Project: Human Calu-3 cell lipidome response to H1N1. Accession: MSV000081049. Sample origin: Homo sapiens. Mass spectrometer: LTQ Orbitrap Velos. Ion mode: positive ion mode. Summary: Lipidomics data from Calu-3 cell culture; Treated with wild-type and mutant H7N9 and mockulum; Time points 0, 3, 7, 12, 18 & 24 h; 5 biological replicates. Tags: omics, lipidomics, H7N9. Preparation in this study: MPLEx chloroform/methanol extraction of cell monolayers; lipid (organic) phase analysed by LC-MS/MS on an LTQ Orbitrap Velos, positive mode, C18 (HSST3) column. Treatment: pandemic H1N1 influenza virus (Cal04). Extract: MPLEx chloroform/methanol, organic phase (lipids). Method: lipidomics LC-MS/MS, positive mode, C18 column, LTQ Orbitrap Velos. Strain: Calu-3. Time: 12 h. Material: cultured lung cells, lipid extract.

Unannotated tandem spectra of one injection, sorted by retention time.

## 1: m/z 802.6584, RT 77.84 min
mz = [785.5260, 784.6018, 760.0428, 745.4869, 744.3154, 742.5913, 574.9040, 185.1359, 184.0153]
ab = [30, 115, 32, 21, 26, 34, 21, 33, 999]

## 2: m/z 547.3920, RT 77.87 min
mz = [539.1642, 530.4490, 529.5093, 528.7094, 489.2108, 487.3077, 435.2386, 417.2393, 323.1078, 305.7095, 305.1037, 193.0807]
ab = [23, 374, 155, 48, 69, 86, 511, 70, 240, 27, 999, 25]

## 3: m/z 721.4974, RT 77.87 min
mz = [291.2274, 247.2014, 186.0752, 185.0740, 184.0704, 149.0937, 147.0779, 135.0785, 133.0838, 124.9974, 121.0635, 109.0995, 95.0840]
ab = [71, 104, 76, 173, 999, 22, 24, 20, 125, 32, 38, 23, 25]

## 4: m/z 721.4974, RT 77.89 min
mz = [713.4027, 705.5192, 704.6923, 703.9291, 692.3898, 664.6711, 663.8528, 662.7325, 661.9229, 579.3712, 379.1925, 364.2663, 335.2889, 309.2047, 291.2915, 185.0770, 184.0378, 175.0377]
ab = [28, 999, 143, 53, 49, 24, 74, 37, 62, 26, 23, 31, 35, 22, 44, 22, 92, 21]

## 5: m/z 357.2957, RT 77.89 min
mz = [350.9399, 347.0270, 339.2260, 332.9307, 314.9223, 296.9152, 287.0021, 285.9656, 266.9949, 240.9377, 222.9739, 215.7694, 200.1843, 135.1146, 135.0775, 115.0374, 113.0703, 98.0064]
ab = [75, 52, 111, 107, 158, 84, 282, 50, 74, 84, 70, 61, 48, 85, 61, 999, 50, 46]

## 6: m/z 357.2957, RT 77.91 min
mz = [340.2216, 339.1819, 321.2261, 315.1898, 313.2407, 299.2465, 297.0107, 285.2490, 279.2411, 269.0323, 265.2744, 247.2405, 245.1817, 227.0735, 217.2379, 207.0951, 133.0079, 115.0821]
ab = [346, 585, 60, 90, 103, 87, 158, 52, 43, 76, 96, 74, 999, 142, 62, 44, 77, 208]

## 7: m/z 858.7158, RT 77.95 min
mz = [841.5929, 840.5504, 822.9365, 799.2131, 797.0410, 773.9597, 718.0598, 713.4546, 590.3966, 186.0022, 185.0443, 183.9725]
ab = [156, 168, 23, 37, 21, 22, 45, 21, 28, 50, 196, 999]

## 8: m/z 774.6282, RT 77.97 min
mz = [766.1116, 757.6768, 756.7426, 738.7600, 735.3766, 731.5707, 714.6096, 694.5980, 684.5413, 633.7565, 490.3536, 184.0126]
ab = [30, 28, 128, 35, 27, 126, 24, 22, 23, 44, 22, 999]

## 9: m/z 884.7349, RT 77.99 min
mz = [867.5502, 866.7736, 866.1661, 862.3807, 854.1479, 852.6090, 825.9679, 825.1675, 698.4175, 616.6599, 602.6254, 599.6943, 564.3980, 509.0531, 505.4438, 464.2008, 185.0210, 183.9895]
ab = [176, 175, 80, 43, 58, 68, 44, 52, 105, 42, 45, 44, 45, 59, 38, 42, 61, 999]

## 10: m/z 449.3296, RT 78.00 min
mz = [440.3698, 432.3554, 431.4199, 413.4953, 407.3418, 406.1198, 403.3418, 391.1257, 390.0742, 389.1377, 369.1288, 309.1884, 291.2196, 290.0939, 289.0945, 275.1221, 179.0593, 85.0923]
ab = [105, 361, 999, 90, 136, 98, 127, 728, 143, 607, 71, 96, 104, 99, 97, 68, 185, 79]

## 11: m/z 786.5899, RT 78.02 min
mz = [782.9874, 769.6362, 768.8188, 767.8954, 766.5488, 740.6989, 727.3629, 726.4260, 719.2306, 645.8817, 635.4934, 598.4413, 530.5647, 506.4979, 504.5157, 487.4370, 185.2006, 184.0053]
ab = [34, 112, 233, 56, 61, 40, 44, 109, 34, 75, 35, 32, 66, 37, 52, 32, 46, 999]

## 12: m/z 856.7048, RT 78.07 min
mz = [838.4728, 797.8236, 592.5782, 183.9839]
ab = [39, 24, 23, 999]

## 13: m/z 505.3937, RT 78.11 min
mz = [497.2330, 489.2097, 488.2459, 487.3435, 470.1466, 466.9816, 461.8075, 460.7567, 459.2813, 448.1561, 447.3298, 446.2067, 445.2590, 443.2888, 386.3601, 351.2953, 349.2503, 267.2944]
ab = [240, 115, 339, 999, 80, 61, 116, 91, 67, 42, 312, 96, 308, 71, 61, 56, 42, 46]

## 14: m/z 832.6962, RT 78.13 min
mz = [815.3651, 814.4568, 796.2471, 786.7002, 772.5815, 747.2688, 745.6678, 705.6322, 593.3435, 585.4026, 576.1429, 429.1582, 407.1528, 355.1077, 281.0732, 186.1279, 185.0661, 183.9940]
ab = [200, 50, 54, 37, 46, 44, 53, 35, 36, 38, 35, 69, 33, 55, 52, 94, 217, 999]

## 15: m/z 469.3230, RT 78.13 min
mz = [469.3217, 348.2010, 347.1705, 329.1678, 316.9668, 285.7573, 275.7255, 224.9738, 205.9620, 171.0037, 167.8311, 143.9947, 141.9929, 141.9745, 124.9473, 123.1155, 111.0435, 95.0845]
ab = [999, 32, 63, 215, 78, 16, 18, 18, 19, 22, 18, 20, 23, 30, 22, 31, 21, 40]

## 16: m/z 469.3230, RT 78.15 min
mz = [452.3967, 451.2876, 439.2605, 433.3743, 430.4107, 425.2566, 423.2538, 411.3419, 410.3564, 409.2966, 395.3047, 381.2885, 358.9727, 357.4427, 335.3044, 329.2425, 325.3622, 287.2614]
ab = [572, 999, 75, 118, 115, 110, 70, 211, 186, 810, 172, 107, 257, 81, 85, 348, 73, 87]

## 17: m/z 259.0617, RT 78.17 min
mz = [242.2468, 241.1689, 240.1777, 239.2889, 231.2519, 230.2451, 227.2127, 217.1805, 216.0966, 215.1569, 213.1780, 199.1071, 197.0509, 187.1832, 185.1357, 177.2033, 173.1792, 157.0790]
ab = [181, 999, 131, 67, 300, 56, 104, 340, 58, 55, 269, 419, 56, 62, 121, 65, 79, 61]

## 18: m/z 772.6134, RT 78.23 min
mz = [755.4734, 754.5724, 744.0037, 730.8140, 729.6979, 713.9880, 712.6820, 593.3992, 560.6997, 547.4794, 504.4084, 494.3521, 488.3780, 445.5291, 412.2614, 279.1445, 183.9925]
ab = [111, 94, 42, 56, 67, 69, 37, 22, 24, 28, 22, 26, 27, 22, 28, 22, 999]

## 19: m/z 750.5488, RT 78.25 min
mz = [400.9910, 399.9904, 398.9880, 387.2845, 361.2677, 316.9000, 315.8976, 186.0747, 185.0741, 184.0704, 124.9976, 109.1000]
ab = [234, 103, 105, 59, 40, 39, 21, 53, 189, 999, 21, 22]

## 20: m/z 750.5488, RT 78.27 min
mz = [733.4680, 732.4847, 731.7715, 714.4177, 707.5059, 693.0422, 691.8500, 690.4595, 689.6846, 663.5078, 591.5601, 392.3202, 390.3461, 387.3125, 364.3167, 359.2474, 185.1205, 184.0253]
ab = [150, 715, 209, 118, 286, 314, 709, 100, 148, 128, 103, 169, 830, 229, 999, 112, 113, 705]

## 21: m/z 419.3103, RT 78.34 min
mz = [377.0467, 361.1686, 360.8347, 348.1363, 325.0827, 318.9626, 275.9682, 264.9819, 254.1861, 252.0411, 207.9591, 158.0093, 149.0211, 135.0786, 125.1302, 117.0683, 109.0993, 95.0845]
ab = [40, 126, 296, 42, 51, 59, 57, 62, 40, 47, 67, 43, 999, 266, 44, 91, 50, 53]

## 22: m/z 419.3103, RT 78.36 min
mz = [402.2500, 401.3224, 383.2866, 378.1986, 377.2912, 373.4382, 363.2286, 362.4133, 361.0715, 359.9738, 359.0823, 331.2878, 297.1679, 293.1529, 275.1841, 261.1127, 148.9799, 127.0991]
ab = [185, 357, 41, 34, 71, 33, 27, 30, 74, 47, 171, 31, 32, 409, 999, 27, 144, 488]

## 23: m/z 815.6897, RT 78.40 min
mz = [798.4752, 797.6670, 785.0175, 779.2716, 758.4855, 756.7267, 755.1708, 627.2786, 559.6095, 558.9703, 545.5175, 511.4023, 489.0564, 486.4898, 447.4503, 355.3167, 184.9513, 184.0547]
ab = [340, 494, 113, 86, 87, 43, 103, 52, 118, 148, 46, 54, 44, 48, 52, 68, 55, 999]

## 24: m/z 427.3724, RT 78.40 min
mz = [330.9587, 324.3228, 312.9198, 300.9507, 234.1086, 203.1250, 185.1154, 139.1099, 135.0784, 129.0529, 123.1146, 121.0993, 121.0258, 111.0425, 109.0999, 101.0584, 95.0843, 93.0687]
ab = [35, 63, 78, 100, 46, 54, 55, 71, 39, 322, 44, 66, 45, 999, 47, 703, 51, 38]

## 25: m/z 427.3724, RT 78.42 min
mz = [410.2777, 409.3094, 385.2551, 369.1838, 368.1475, 367.0114, 315.2072, 297.1646, 287.1836, 269.1527, 251.1504, 185.1221, 141.1798, 129.0150, 111.0412]
ab = [87, 169, 35, 24, 21, 104, 91, 28, 267, 999, 21, 39, 22, 124, 28]

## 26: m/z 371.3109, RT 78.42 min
mz = [355.0650, 329.0751, 329.0029, 310.9920, 285.9012, 285.0059, 268.9460, 268.2602, 266.9951, 195.0333, 177.1087, 147.0635, 133.0842, 129.0530, 116.9666, 111.0427, 106.0850, 101.0586]
ab = [351, 47, 82, 66, 171, 289, 67, 163, 54, 999, 50, 167, 214, 828, 126, 707, 106, 277]

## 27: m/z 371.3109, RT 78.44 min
mz = [355.1345, 354.1245, 353.1868, 328.9708, 327.1811, 314.1119, 313.1637, 310.9381, 268.2634, 259.8014, 259.1437, 241.0950, 146.9743, 128.9797, 111.0731]
ab = [567, 94, 261, 65, 39, 26, 31, 116, 67, 23, 999, 245, 214, 267, 28]

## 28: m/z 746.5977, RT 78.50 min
mz = [729.5955, 728.6887, 727.8536, 703.5006, 687.5813, 686.5210, 605.6130, 547.3347, 184.9661, 183.9645]
ab = [70, 66, 32, 29, 20, 24, 327, 83, 24, 999]

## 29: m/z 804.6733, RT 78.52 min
mz = [788.0681, 787.3191, 783.1840, 745.5985, 744.6676, 663.6451, 621.3304, 616.1338, 600.3837, 591.4629, 548.4775, 185.0151, 183.9619]
ab = [40, 138, 23, 53, 77, 47, 44, 21, 26, 88, 25, 50, 999]

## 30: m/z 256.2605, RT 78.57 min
mz = [239.1544, 238.1401, 220.1991, 214.0874, 213.1160, 212.1996, 210.2164, 198.1679, 197.0696, 196.1439, 191.9472, 186.0910, 183.1855, 156.1990, 154.0450, 152.1474, 102.0010, 100.0788]
ab = [551, 999, 124, 155, 65, 32, 125, 135, 45, 622, 36, 39, 27, 29, 30, 52, 30, 26]

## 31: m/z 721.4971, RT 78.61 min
mz = [711.9840, 704.5533, 703.7155, 703.0319, 677.3479, 663.3427, 662.5487, 661.5748, 660.7452, 645.4366, 636.4092, 617.3043, 595.4611, 594.6528, 575.1724, 482.4453, 185.0589, 184.0566]
ab = [84, 123, 222, 490, 128, 116, 116, 166, 89, 79, 64, 77, 73, 68, 53, 49, 126, 999]

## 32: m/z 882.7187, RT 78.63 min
mz = [866.1929, 865.1257, 864.3782, 850.9487, 846.8318, 844.1879, 840.1610, 823.8190, 822.7845, 821.2742, 616.5294, 600.4915, 599.5471, 592.5259, 504.3525, 478.3421, 283.2718, 184.0103]
ab = [44, 73, 154, 41, 39, 29, 46, 355, 130, 34, 49, 125, 113, 33, 49, 29, 32, 999]

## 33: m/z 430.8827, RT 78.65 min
mz = [413.2745, 412.3109, 371.0627, 320.8920, 318.8897, 311.2020, 210.8517, 208.8698]
ab = [35, 23, 21, 999, 501, 22, 50, 101]

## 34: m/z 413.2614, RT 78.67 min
mz = [404.3050, 396.2859, 395.2751, 394.4431, 370.8237, 368.3227, 367.1187, 355.0159, 354.2786, 353.2082, 301.0880, 273.2506, 269.2744, 255.1889, 211.1639, 188.9931, 171.0542, 129.0021]
ab = [76, 237, 468, 104, 149, 47, 71, 182, 126, 234, 999, 69, 168, 177, 56, 69, 62, 104]

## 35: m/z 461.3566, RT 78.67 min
mz = [459.1864, 443.4391, 415.1656, 381.1972, 345.1750, 271.1465, 224.9759, 223.9745, 222.9731, 206.9780, 179.0238, 161.9979, 149.0211, 137.9982, 123.1152, 123.0788, 109.0991, 95.0842]
ab = [59, 35, 30, 29, 43, 33, 217, 298, 999, 34, 124, 74, 351, 192, 73, 42, 87, 81]

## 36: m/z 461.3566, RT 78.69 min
mz = [444.3548, 443.2899, 425.4481, 419.2719, 418.4994, 417.2530, 405.2527, 404.4341, 403.2976, 402.2786, 401.1969, 321.1759, 318.2553, 303.2359, 289.1884, 155.1781, 141.0543, 99.1339]
ab = [595, 999, 74, 164, 74, 83, 82, 102, 712, 69, 357, 114, 72, 180, 436, 110, 205, 69]

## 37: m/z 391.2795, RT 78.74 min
mz = [373.1861, 331.1846, 279.0538, 260.9824, 166.9779, 148.9238, 113.0179, 71.0684]
ab = [82, 25, 999, 229, 195, 870, 253, 79]

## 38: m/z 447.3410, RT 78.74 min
mz = [431.3001, 430.1757, 429.3428, 411.2720, 406.2611, 391.3252, 389.2477, 387.1725, 307.2229, 289.1891, 287.8493, 167.0570, 149.0286, 141.0710]
ab = [21, 21, 135, 22, 21, 26, 62, 31, 319, 999, 46, 23, 25, 588]

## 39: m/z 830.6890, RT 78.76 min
mz = [813.4557, 800.9628, 183.9984]
ab = [24, 22, 999]

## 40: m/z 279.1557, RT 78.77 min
mz = [261.2126, 261.1597, 236.9990, 223.9737, 222.9727, 219.0379, 218.9050, 207.9709, 206.9715, 205.9702, 201.0435, 149.0213, 135.1156, 123.1154, 123.0786, 121.0999, 109.1000, 95.0843]
ab = [210, 217, 177, 214, 251, 492, 194, 394, 247, 315, 836, 999, 172, 197, 188, 234, 243, 308]

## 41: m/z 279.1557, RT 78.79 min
mz = [262.2216, 261.1816, 252.0958, 251.2012, 248.7430, 237.1128, 221.0648, 219.0195, 217.1380, 215.1349, 205.0292, 182.1059, 167.0411, 161.1187, 159.1840, 153.1139, 148.9709, 139.1169]
ab = [305, 748, 42, 280, 49, 240, 188, 375, 80, 96, 999, 46, 248, 45, 57, 153, 333, 45]

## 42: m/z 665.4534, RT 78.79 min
mz = [609.3875, 608.3893, 566.8734, 553.3257, 552.3228, 551.3178, 548.8597, 497.2649, 496.2615, 495.2588, 441.2026, 440.2026, 439.1951, 311.2898, 309.2740, 278.2147, 205.9617, 133.0838]
ab = [332, 59, 93, 934, 372, 53, 161, 999, 742, 147, 93, 91, 28, 54, 58, 36, 34, 59]

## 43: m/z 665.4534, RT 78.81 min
mz = [648.4814, 647.4779, 630.6630, 610.1083, 609.4407, 608.4690, 607.0410, 605.3145, 553.3477, 552.2811]
ab = [112, 148, 26, 32, 999, 277, 173, 40, 102, 69]

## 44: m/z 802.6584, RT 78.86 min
mz = [786.0977, 785.2177, 784.3936, 767.4573, 759.5530, 744.6986, 661.6888, 184.0004]
ab = [20, 24, 56, 23, 36, 29, 33, 999]

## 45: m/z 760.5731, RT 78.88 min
mz = [743.5150, 742.5012, 702.8433, 701.8007, 700.4962, 680.9955, 619.6342, 575.5449, 547.3796, 505.1911, 504.1364, 503.2070, 431.1731, 429.1844, 283.0723, 282.0998, 280.9109, 184.0062]
ab = [129, 112, 77, 46, 81, 25, 47, 23, 98, 63, 43, 34, 26, 29, 24, 25, 33, 999]

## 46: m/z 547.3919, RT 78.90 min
mz = [538.7004, 530.4182, 529.4979, 491.8426, 490.3170, 489.3053, 488.0889, 487.2155, 471.3353, 435.2635, 417.2693, 323.1613, 305.1325]
ab = [27, 477, 260, 22, 27, 105, 24, 106, 20, 625, 78, 286, 999]

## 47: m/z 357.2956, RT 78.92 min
mz = [348.7940, 340.1312, 339.0955, 321.1515, 315.2167, 313.3106, 311.2070, 301.1771, 299.1767, 296.9672, 283.2744, 271.0862, 245.1437, 239.0744, 227.0416, 168.9453, 133.0581, 115.0127]
ab = [125, 333, 882, 167, 246, 96, 104, 98, 123, 496, 129, 100, 999, 92, 186, 89, 287, 548]

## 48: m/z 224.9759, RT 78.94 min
mz = [209.1019, 208.0808, 207.1582, 197.0969, 193.1362, 183.9591, 183.0624, 182.1917, 179.1194, 169.1846, 168.1682, 165.0944, 153.1164, 151.1386, 138.1632, 127.0333, 124.0891, 113.0474]
ab = [45, 84, 999, 30, 50, 45, 134, 284, 373, 87, 125, 64, 35, 126, 38, 75, 24, 37]

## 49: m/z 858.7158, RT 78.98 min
mz = [841.6693, 840.6145, 822.9432, 801.1132, 799.5781, 798.6257, 797.2246, 717.6539, 675.9078, 594.4274, 186.0784, 185.0045, 184.0044]
ab = [155, 121, 26, 32, 44, 23, 31, 23, 26, 20, 29, 71, 999]

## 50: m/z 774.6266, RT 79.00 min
mz = [757.6138, 756.5486, 733.6703, 731.5765, 730.6975, 716.3203, 689.6219, 667.4611, 586.5331, 518.4446, 184.0576]
ab = [86, 147, 22, 87, 33, 21, 22, 20, 31, 27, 999]

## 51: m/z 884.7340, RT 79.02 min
mz = [875.7029, 867.7415, 866.8779, 866.2124, 848.6271, 843.2222, 840.3862, 826.7793, 825.8539, 824.5297, 823.3606, 785.6666, 766.9952, 764.5543, 598.1831, 490.3577, 467.4841, 184.0064]
ab = [41, 101, 103, 104, 55, 43, 48, 64, 75, 32, 69, 34, 46, 36, 36, 36, 38, 999]

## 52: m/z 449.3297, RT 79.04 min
mz = [432.3033, 431.3123, 417.2064, 413.3057, 407.1636, 405.1433, 403.9011, 393.1940, 392.2375, 391.2342, 389.1422, 377.2767, 361.3391, 349.3369, 291.1158, 290.1349, 178.9783, 151.0421]
ab = [358, 999, 76, 109, 73, 107, 100, 60, 119, 499, 525, 78, 67, 173, 106, 143, 92, 67]

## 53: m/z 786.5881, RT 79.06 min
mz = [778.1991, 770.5194, 769.4987, 768.7072, 756.8737, 750.5294, 744.5394, 743.4058, 728.0393, 726.9778, 713.3450, 705.5306, 542.2511, 494.3484, 471.2126, 457.2147, 389.3876, 184.0996]
ab = [31, 29, 84, 234, 28, 29, 28, 61, 94, 90, 29, 56, 29, 29, 23, 31, 74, 999]

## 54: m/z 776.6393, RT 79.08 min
mz = [772.2145, 759.5780, 758.4865, 748.3042, 740.8328, 734.6123, 733.5847, 660.3619, 642.1378, 619.7996, 615.7756, 594.9418, 591.4762, 459.4221, 397.3563, 392.4648, 185.0551, 184.1004]
ab = [104, 539, 659, 97, 91, 80, 101, 103, 73, 65, 86, 145, 285, 77, 63, 187, 130, 999]

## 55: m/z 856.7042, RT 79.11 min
mz = [839.3258, 592.5460, 183.9826]
ab = [29, 25, 999]

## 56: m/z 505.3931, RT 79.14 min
mz = [503.3791, 497.1281, 496.1702, 489.2664, 488.2689, 487.4184, 473.1364, 469.4336, 463.2710, 462.1496, 458.9141, 447.1931, 446.1020, 445.2569, 443.8850, 431.4067, 411.2155, 361.2305]
ab = [68, 238, 63, 56, 459, 999, 82, 51, 135, 130, 53, 357, 218, 515, 84, 68, 51, 51]

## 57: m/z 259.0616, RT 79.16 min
mz = [242.2714, 241.1052, 231.2226, 227.1462, 216.9987, 213.2047, 203.1714, 201.0973, 199.0637, 189.1886, 185.1408, 183.0748, 182.1847, 175.1044, 159.1702, 157.0875, 147.1793, 121.1120]
ab = [286, 999, 100, 90, 127, 82, 155, 118, 275, 145, 133, 75, 73, 128, 74, 76, 126, 109]

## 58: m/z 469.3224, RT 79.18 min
mz = [452.4109, 451.2791, 433.3028, 427.2127, 425.3948, 411.3627, 410.4074, 409.2267, 407.3720, 397.2597, 391.3404, 381.3127, 359.0494, 351.3767, 330.3803, 329.2047, 185.0511, 180.0592]
ab = [500, 999, 137, 161, 58, 273, 273, 925, 62, 113, 69, 134, 269, 61, 66, 391, 110, 61]

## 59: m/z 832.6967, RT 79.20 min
mz = [815.7308, 814.7067, 789.6409, 773.6842, 772.6317, 761.4829, 754.6815, 691.7644, 648.1155, 590.7997, 576.7207, 503.4282, 355.1115, 281.0647, 274.0501, 186.0262, 185.0555, 183.9707]
ab = [63, 122, 69, 50, 46, 31, 50, 38, 47, 37, 46, 44, 158, 49, 35, 53, 211, 999]

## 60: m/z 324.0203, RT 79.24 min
mz = [306.1982, 305.2542, 289.2104, 280.2884, 277.2841, 268.3034, 266.1136, 264.9390, 264.0215, 123.1229]
ab = [125, 54, 31, 27, 22, 49, 35, 417, 999, 24]
